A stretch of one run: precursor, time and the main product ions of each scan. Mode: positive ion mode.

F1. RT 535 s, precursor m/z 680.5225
strong (>30%): 337.1038 365.1360 663.4517
medium (5-30%): 327.0779 338.1074 366.1392 383.1391 439.2033 440.2061 664.4552

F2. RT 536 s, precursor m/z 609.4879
strong (>30%): 173.1535 598.4526 606.4604 606.9720 607.4700
medium (5-30%): 365.1349 578.4832 597.9568 598.9537 607.9766

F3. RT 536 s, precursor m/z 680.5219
strong (>30%): 337.1054 365.1353 663.4548
medium (5-30%): 327.0788 338.1059 366.1408 383.1416 439.2031 495.2687 664.4559

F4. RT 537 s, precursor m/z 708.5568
strong (>30%): 365.1366 366.1381 663.4518
medium (5-30%): 327.0795 383.1422 439.2029 495.2610 496.2650 664.4517
weak (<5%): 441.2016

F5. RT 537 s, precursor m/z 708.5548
strong (>30%): 365.1350 439.2009
medium (5-30%): 366.1400 383.1368 440.2112 495.2676 496.2650 663.4561 664.4557 665.4564

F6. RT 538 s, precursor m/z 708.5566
strong (>30%): 365.1359 663.4506
medium (5-30%): 327.0782 366.1384 367.1509 383.1408 439.2045 440.2034 495.2632 664.4600

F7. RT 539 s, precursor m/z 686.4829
strong (>30%): 115.1104 137.1055 206.1399 233.1710 284.2234 338.1063 362.9133 440.1886 665.4614 684.6262

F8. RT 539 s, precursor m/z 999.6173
strong (>30%): 337.1036
medium (5-30%): 123.9411 158.9902 194.0170 217.0696 338.1061 345.2179 406.1283 685.4377 686.4382

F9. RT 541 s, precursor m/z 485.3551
strong (>30%): 141.1156 173.1229 217.1868 262.1143 283.1742 422.1225 441.3046 447.3258 448.3441 466.4716

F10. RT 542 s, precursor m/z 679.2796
strong (>30%): 337.1049 365.1350
medium (5-30%): 338.1058 366.1377 495.2640 551.3278 607.3867 663.4537 664.4592
weak (<5%): 552.3307

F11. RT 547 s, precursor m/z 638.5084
strong (>30%): 635.4845 635.9906 636.4918
medium (5-30%): 117.0899 173.1510 231.1967 626.9810 627.4729 629.4507 636.9962

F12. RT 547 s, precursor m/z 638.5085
strong (>30%): 635.4896 635.9871 636.4876
medium (5-30%): 173.1546 270.2173 337.1051 626.9667 627.4760 629.9583 636.9871

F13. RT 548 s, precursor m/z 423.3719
strong (>30%): 141.1132 166.1311 189.0500 193.1316 226.9583 271.2577 337.1034 337.1964 338.1003 385.1723

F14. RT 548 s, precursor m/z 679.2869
strong (>30%): 337.1045 365.1359
medium (5-30%): 283.2611 338.1048 366.1400 367.1411
weak (<5%): 339.1139 368.1439 663.4443 677.4973

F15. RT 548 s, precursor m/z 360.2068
strong (>30%): 105.0329 163.0750
medium (5-30%): 164.0789
weak (<5%): 122.9050 162.9989 165.0836 187.1329 266.1471 323.2143 326.2097

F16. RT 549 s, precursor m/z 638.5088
strong (>30%): 626.9725 635.4889 635.9927 636.4947 636.9970
medium (5-30%): 173.1516 231.1987 627.4724 627.9705 629.4532

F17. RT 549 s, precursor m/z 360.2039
strong (>30%): 105.0337 163.0759
medium (5-30%): 164.0788
weak (<5%): 106.0375 107.0396 111.0007 125.9748 158.9624 163.0269 165.0803

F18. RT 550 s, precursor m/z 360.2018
strong (>30%): 105.0338 163.0756
medium (5-30%): 164.0779
weak (<5%): 79.8852 104.9333 106.0383 121.8581 165.0819 193.1152 360.2064

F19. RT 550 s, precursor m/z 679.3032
strong (>30%): 337.1052 365.1357
medium (5-30%): 338.1053 366.1397
weak (<5%): 283.2589 367.1445 368.1404 551.3121 663.4476 676.6003

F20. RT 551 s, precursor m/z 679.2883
strong (>30%): 337.1047 365.1354
medium (5-30%): 338.1066 366.1394
weak (<5%): 243.0973 283.2697 339.1096 367.1398 677.4301 677.6139

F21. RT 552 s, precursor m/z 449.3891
strong (>30%): 107.9694 111.1117 195.1161 196.1274 230.1929 299.2947 365.1338 366.1349 405.3555 433.2094

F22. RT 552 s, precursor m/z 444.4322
strong (>30%): 309.2781 310.2798
medium (5-30%): 123.1146 145.1212 149.1270 243.9406 253.8430 266.2520 311.2797 427.3830

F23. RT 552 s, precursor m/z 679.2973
strong (>30%): 337.1068 365.1364
medium (5-30%): 283.2601 338.1088 339.1103 366.1393 367.1390
weak (<5%): 369.7901 383.1357 677.6203

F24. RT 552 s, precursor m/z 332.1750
strong (>30%): 149.0599
medium (5-30%): 105.0005 105.0334 150.0611
weak (<5%): 267.1601

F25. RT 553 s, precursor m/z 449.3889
strong (>30%): 113.1307 158.9650 195.1256 307.1785 310.2528 311.2873 365.1385 366.1372 433.2065
medium (5-30%): 107.8847

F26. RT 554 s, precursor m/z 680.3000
strong (>30%): 337.1042 365.1347
medium (5-30%): 338.1089 366.1385 367.1439
weak (<5%): 312.7409 312.8323 339.1140 368.1515 439.2002

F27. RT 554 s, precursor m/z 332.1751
strong (>30%): 149.0600
medium (5-30%): 104.8701 105.0331 106.0360 150.0629
weak (<5%): 104.9210 121.0822 121.0997 151.0612

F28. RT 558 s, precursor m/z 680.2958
strong (>30%): 337.1044 365.1345
medium (5-30%): 338.1080 366.1381 367.1390
weak (<5%): 110.1120 262.2172 274.7498 302.2567 539.9231

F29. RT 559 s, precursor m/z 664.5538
strong (>30%): 173.1552 175.1310 231.1972 269.2442 495.2629 655.9962 656.4923 656.9957 658.9790 662.1749

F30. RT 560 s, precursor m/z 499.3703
strong (>30%): 141.1228 191.0649 223.8866 226.9432 243.9468 274.1309 301.9668 338.1247 365.1404 451.3623

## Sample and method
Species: Homo sapiens
MS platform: maXis
Run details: material: skin swab
Title: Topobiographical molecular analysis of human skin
